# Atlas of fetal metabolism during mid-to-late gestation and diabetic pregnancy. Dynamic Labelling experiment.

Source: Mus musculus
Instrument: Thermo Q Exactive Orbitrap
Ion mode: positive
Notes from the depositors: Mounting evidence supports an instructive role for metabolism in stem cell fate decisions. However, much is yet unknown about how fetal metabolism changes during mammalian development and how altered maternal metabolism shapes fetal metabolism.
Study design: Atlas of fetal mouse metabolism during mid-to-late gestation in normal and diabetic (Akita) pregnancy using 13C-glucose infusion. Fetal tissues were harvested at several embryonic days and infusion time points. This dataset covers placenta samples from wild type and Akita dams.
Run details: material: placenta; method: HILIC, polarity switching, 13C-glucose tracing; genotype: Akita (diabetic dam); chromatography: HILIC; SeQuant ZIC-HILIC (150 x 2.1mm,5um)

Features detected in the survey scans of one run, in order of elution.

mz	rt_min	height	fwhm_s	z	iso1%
184.9193	4.00	1.0e4	40	-	-
311.0211	4.00	1.0e4	14	-	-
264.0369	4.00	1.0e4	20	-	-
208.1171	4.00	9.5e3	20	-	-
173.0916	4.00	8.3e3	43	-	-
157.0855	4.00	4.2e3	74	-	-
112.0506	4.06	6.3e4	47	-	-
158.1239	4.06	5.0e4	27	-	-
211.1005	4.06	2.5e4	26	-	-
141.1129	4.06	2.3e4	46	-	-
250.8906	4.06	1.8e4	40	-	-
191.1019	4.06	1.5e4	23	-	-
256.0873	4.06	1.5e4	23	-	-
312.1096	4.06	1.4e4	30	-	-
255.1036	4.06	8.6e3	17	-	-
115.0501	4.06	7.4e3	27	-	-
143.0390	4.06	6.4e3	30	-	-
315.2262	4.06	6.3e3	14	-	-
318.1897	4.11	6.8e4	40	-	-
298.1133	4.11	2.4e4	26	-	-
137.0540	4.11	2.0e4	16	-	-
160.0242	4.11	2.0e4	23	-	-
141.0652	4.11	2.0e4	26	-	-
139.1225	4.11	1.4e4	137	-	-
143.1174	4.11	9.8e3	23	-	-
137.0342	4.11	9.3e3	17	-	-
326.1443	4.11	7.8e3	17	-	-
277.0718	4.11	6.5e3	17	-	-
175.0895	4.11	6.1e3	118	-	-
295.0649	4.17	7.8e4	16	-	-
119.0350	4.17	4.0e4	16	-	-
148.0600	4.17	3.9e4	20	-	-
106.0499	4.17	3.5e4	20	-	-
110.0349	4.17	2.5e4	20	-	-
181.0090	4.17	2.3e4	23	-	-
172.0597	4.17	1.9e4	23	-	-
289.1744	4.17	1.9e4	30	-	-
148.0963	4.17	1.7e4	17	-	-
220.9489	4.17	1.6e4	23	-	-
200.0535	4.17	1.5e4	20	-	-
